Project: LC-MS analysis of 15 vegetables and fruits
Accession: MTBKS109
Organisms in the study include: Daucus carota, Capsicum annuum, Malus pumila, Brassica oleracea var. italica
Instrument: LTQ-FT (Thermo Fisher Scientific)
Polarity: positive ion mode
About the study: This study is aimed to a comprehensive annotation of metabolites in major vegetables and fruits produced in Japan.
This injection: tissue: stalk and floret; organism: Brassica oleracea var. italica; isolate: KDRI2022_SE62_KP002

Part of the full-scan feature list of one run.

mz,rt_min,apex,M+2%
387.358,103.86,1.2e4,-
610.183,103.86,1.2e4,-
600.555,103.86,8.3e3,-
508.309,103.89,2.2e4,-
967.419,103.89,2.2e4,-
695.496,103.89,1.7e4,-
580.333,103.89,1.4e4,-
446.277,103.89,9.8e3,-
596.366,103.89,9.6e3,-
962.237,103.94,2.5e4,-
410.239,103.94,1.6e4,-
434.277,103.94,1.5e4,-
454.265,103.94,1.4e4,-
528.304,103.94,1.2e4,-
1015.308,103.94,1.1e4,-
364.233,103.94,9.9e3,-
565.405,103.98,7.9e4,-
435.290,103.98,7.1e4,-
747.090,103.98,2.8e4,-
581.401,103.98,2.1e4,-
520.330,103.98,1.8e4,-
486.290,103.98,1.8e4,-
665.405,103.98,1.6e4,-
649.419,104.03,2.5e4,-
310.311,104.03,1.9e4,-
520.342,104.03,1.9e4,-
631.407,104.03,1.6e4,-
632.400,104.03,1.2e4,-
612.363,104.03,1.2e4,-
564.336,104.03,1.2e4,-
808.556,104.08,5.9e4,-
428.248,104.08,1.7e4,-
804.531,104.08,1.6e4,-
612.477,104.08,1.5e4,-
428.336,104.08,1.5e4,-
420.259,104.08,1.4e4,-
611.465,104.13,3.3e4,-
452.285,104.13,2.0e4,-
1012.311,104.13,1.8e4,-
568.328,104.13,1.1e4,-
947.516,104.19,8.4e4,-
560.324,104.19,2.1e4,-
1014.308,104.19,2.1e4,-
482.298,104.19,2.0e4,-
484.279,104.19,1.9e4,-
434.235,104.19,7.8e3,-
931.542,104.24,6.9e4,-
940.603,104.24,6.1e4,-
585.456,104.24,2.4e4,-
480.283,104.24,2.3e4,-
526.321,104.24,2.0e4,-
602.504,104.24,8.1e3,-
280.248,104.24,7.8e3,-
627.284,104.30,6.9e4,-
668.611,104.30,2.7e4,-
672.528,104.30,2.0e4,-
452.395,104.30,1.5e4,-
552.327,104.30,1.3e4,-
544.328,104.30,9.7e3,-
940.295,104.30,9.4e3,-
1087.339,104.36,1.9e4,-
670.703,104.36,1.7e4,-
496.280,104.36,1.7e4,-
562.949,104.36,1.4e4,-
466.410,104.36,1.3e4,-
426.237,104.36,1.2e4,-
396.260,104.36,1.1e4,-
378.249,104.36,8.1e3,-
468.281,104.41,2.6e4,-
506.310,104.41,1.4e4,-
1072.313,104.41,1.3e4,-
350.218,104.41,1.2e4,-
525.306,104.41,8.0e3,-
408.222,104.45,9.6e3,-
442.263,104.45,8.7e3,-
422.381,104.45,8.2e3,-
256.264,104.50,8.4e4,-
297.290,104.50,6.5e4,-
568.548,104.50,4.6e4,-
628.504,104.50,2.8e4,-
498.290,104.50,2.2e4,-
482.294,104.50,2.1e4,-
452.283,104.50,2.0e4,-
394.244,104.50,1.5e4,-
512.302,104.50,1.1e4,-
645.587,104.50,1.1e4,-
464.282,104.55,2.1e4,-
435.292,104.55,2.0e4,-
524.309,104.55,2.0e4,-
1088.335,104.55,1.7e4,-
408.260,104.55,1.7e4,-
438.266,104.55,1.2e4,-
380.228,104.55,1.2e4,-
392.229,104.55,9.0e3,-
271.188,104.61,1.7e4,-
632.349,104.61,1.3e4,-
476.296,104.61,1.2e4,-
448.287,104.61,1.1e4,-
1013.309,104.66,2.0e4,-
648.483,104.66,1.9e4,-
1120.604,104.66,1.7e4,-
450.271,104.66,1.7e4,-
484.405,104.66,1.2e4,-
1074.324,104.66,1.1e4,-
392.269,104.66,7.9e3,-
522.306,104.70,1.9e4,-
490.306,104.70,1.5e4,-
634.472,104.75,1.7e4,-
578.355,104.75,1.1e4,-
434.273,104.75,9.7e3,-
1000.310,104.75,8.5e3,-
669.296,104.81,7.3e4,-
747.086,104.81,3.1e4,-
893.283,104.81,1.9e4,-
508.312,104.81,1.5e4,-
1073.330,104.81,1.4e4,-
580.329,104.81,1.1e4,-
816.219,104.85,1.2e5,44
445.121,104.85,4.3e4,-
843.094,104.85,3.5e4,-
904.281,104.85,2.6e4,-
998.309,104.85,2.4e4,-
519.142,104.85,2.0e4,-
847.060,104.85,1.9e4,-
857.218,104.85,1.9e4,-
441.989,104.85,1.5e4,-
454.269,104.85,1.0e4,-
496.285,104.85,8.9e3,-
282.279,104.92,1.1e5,-
371.102,104.92,5.5e4,-
614.736,104.92,4.1e4,-
819.206,104.92,2.1e4,-
967.416,104.92,2.0e4,-
891.280,104.92,1.9e4,-
486.296,104.92,1.8e4,-
839.159,104.92,1.5e4,-
751.766,104.92,1.5e4,-
434.240,104.92,7.9e3,-
671.964,104.96,2.3e4,-
438.238,105.19,4.9e4,-
253.086,105.19,2.8e4,-
655.312,105.19,2.5e4,-
239.081,105.19,2.1e4,-
750.204,105.19,1.4e4,-
653.296,105.19,1.4e4,-
671.310,105.19,1.1e4,-
264.077,105.19,7.0e3,-
324.207,105.26,1.8e4,-
299.061,105.53,7.2e3,-
